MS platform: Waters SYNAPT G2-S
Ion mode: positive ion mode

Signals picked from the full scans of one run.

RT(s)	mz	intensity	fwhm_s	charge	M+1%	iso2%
1459	296.288	3.0e2	7	-	-	-
1459	339.923	2.6e2	5	3	98	-
1459	461.265	2.1e2	7	-	-	-
1459	270.311	2.7e2	7	-	-	-
1459	1068.617	2.0e2	4	-	-	-
1460	278.538	2.5e2	4	-	-	-
1461	936.546	3.1e2	7	-	-	-
1461	299.333	2.8e2	4	-	-	-
1461	442.272	2.2e2	5	-	-	-
1461	892.519	2.8e2	4	-	-	-
1461	839.158	2.8e2	6	-	-	-
1461	343.240	2.3e2	5	-	-	-
1461	399.267	2.2e2	1	-	-	-
1461	447.265	2.1e2	2	-	-	-
1461	159.997	2.6e2	2	-	-	-
1461	868.123	2.1e2	5	-	-	-
1462	325.209	3.0e2	4	-	-	-
1462	421.308	2.8e2	1	-	-	-
1462	286.332	3.9e2	8	-	-	-
1462	343.216	2.6e2	2	-	-	-
1462	335.334	2.3e2	5	-	-	-
1462	854.164	2.2e2	4	-	-	-
1463	868.113	4.2e2	4	1	36	-
1463	338.963	2.6e2	3	-	-	-
1463	365.207	2.5e2	2	-	-	-
1463	180.975	2.1e2	13	-	-	-
1463	306.222	3.0e2	2	-	-	-
1463	837.134	2.5e2	3	-	-	-
1463	314.873	3.7e2	1	3	51	-
1463	139.121	3.5e2	8	-	-	-
1463	320.568	3.3e2	9	-	-	-
1463	852.127	2.8e2	2	-	-	-
1464	283.210	3.9e2	1	-	-	-
1464	889.164	2.2e2	6	-	-	-
1464	839.157	2.2e2	2	-	-	-
1464	325.204	2.1e2	5	-	-	-
1464	438.330	2.3e2	2	-	-	-
1464	262.976	3.8e2	9	-	-	-
1464	305.888	3.5e2	2	-	-	-
1464	313.556	2.3e2	1	-	-	-
1464	338.352	2.2e2	3	-	-	-
1464	198.156	2.0e2	8	-	-	-
1465	838.159	2.4e2	1	-	-	-
1465	283.547	2.3e2	2	-	-	-
1465	869.125	2.4e2	1	-	-	-
1465	824.133	2.4e2	9	-	-	-
1465	364.326	2.3e2	8	-	-	-
1465	1025.592	2.1e2	2	-	-	-
1466	361.360	2.8e2	3	-	-	-
1466	514.281	2.2e2	2	-	-	-
1466	283.212	2.5e2	2	-	-	-
1466	869.116	2.4e2	2	-	-	-
1466	935.121	2.2e2	2	-	-	-
1467	256.962	3.5e2	2	-	-	-
1467	290.886	3.2e2	2	-	-	-
1467	1024.599	3.3e2	2	-	-	-
1467	889.150	3.0e2	1	-	-	-
1467	503.416	2.8e2	4	-	-	-
1467	129.100	3.7e2	2	-	-	-
1467	448.243	2.5e2	4	-	-	-
1467	59.060	3.2e2	3	-	-	-
1468	852.169	3.5e2	1	-	-	-
1468	868.186	3.4e2	3	-	-	-
1468	290.882	3.2e2	5	-	-	-
1468	448.251	2.4e2	2	-	-	-
1469	337.354	3.4e2	3	-	-	-
1469	291.217	3.0e2	1	-	-	-
1469	192.155	2.3e2	3	-	-	-
1469	329.244	3.4e2	1	-	-	-
1469	503.411	3.2e2	6	1	42	-
1469	868.110	2.8e2	2	-	-	-
1470	913.160	2.2e2	3	1	62	-
1470	262.976	2.1e2	3	-	-	-
1470	868.171	3.2e2	2	-	-	-
1470	331.206	2.2e2	3	-	-	-
1470	888.168	2.8e2	2	-	-	-
1470	337.354	3.1e2	1	-	-	-
1470	448.246	2.9e2	3	-	-	-
1471	325.204	2.5e2	3	-	-	-
1471	163.072	2.1e2	2	-	-	-
1471	868.118	4.3e2	2	-	-	-
1471	852.138	2.5e2	2	-	-	-
1472	850.134	2.1e2	2	-	-	-
1472	850.144	3.4e2	1	-	-	-
1472	329.242	3.0e2	4	-	-	-
1472	913.164	2.4e2	3	-	-	-
1472	853.155	2.2e2	4	-	-	-
1472	286.331	2.2e2	1	-	-	-
1473	934.118	2.2e2	3	-	-	-
1474	492.272	3.4e2	2	-	-	-
1475	867.194	2.3e2	4	-	-	-
1475	331.204	2.6e2	4	-	-	-
1475	868.125	2.5e2	4	-	-	-
1475	838.152	2.4e2	4	1	31	-
1476	360.352	2.2e2	3	-	-	-
1476	838.139	2.5e2	2	-	-	-
1476	332.325	3.9e2	3	-	-	-
1476	171.145	2.5e2	1	-	-	-
1476	886.151	2.4e2	1	-	-	-
1477	872.136	2.3e2	1	-	-	-
1479	158.994	3.4e2	2	-	-	-
1479	446.261	2.2e2	1	1	46	-
1479	867.181	2.2e2	2	1	53	-
1479	850.147	2.2e2	5	-	-	-
1480	139.999	3.0e2	2	-	-	-
1480	170.125	3.7e2	6	-	-	-
1480	491.274	2.4e2	1	-	-	-
1480	194.113	2.0e2	1	-	-	-
1480	838.142	2.9e2	2	-	-	-
1480	446.256	2.4e2	2	-	-	-
1481	59.060	2.8e2	1	-	-	-
1482	170.126	3.3e2	4	-	-	-
1483	912.150	2.9e2	2	-	-	-
1483	446.261	3.3e2	4	-	-	-
1484	447.239	4.2e2	1	-	-	-
1487	446.259	2.7e2	4	-	-	-
1488	98.974	4.1e2	1	-	-	-
1490	171.147	3.0e2	1	-	-	-
1490	866.179	2.3e2	2	-	-	-
1490	491.263	3.3e2	2	-	-	-
1491	279.086	2.4e2	1	-	-	-
1491	158.993	2.3e2	2	-	-	-
1492	171.109	3.9e2	2	-	-	-
1492	291.133	3.8e2	1	-	-	-
1493	170.127	2.9e2	1	-	-	-
1493	912.138	2.7e2	1	-	-	-
1494	446.259	2.8e2	1	-	-	-
1494	491.269	3.2e2	4	-	-	-
1495	229.046	2.8e2	5	-	-	-
1496	912.146	2.5e2	2	-	-	-
1496	170.126	2.2e2	3	-	-	-
1497	428.028	3.0e2	5	-	-	-
1497	491.264	2.6e2	1	-	-	-
1497	171.112	2.1e2	2	-	-	-
1498	111.090	3.2e2	1	-	-	-
1498	872.133	2.4e2	1	-	-	-
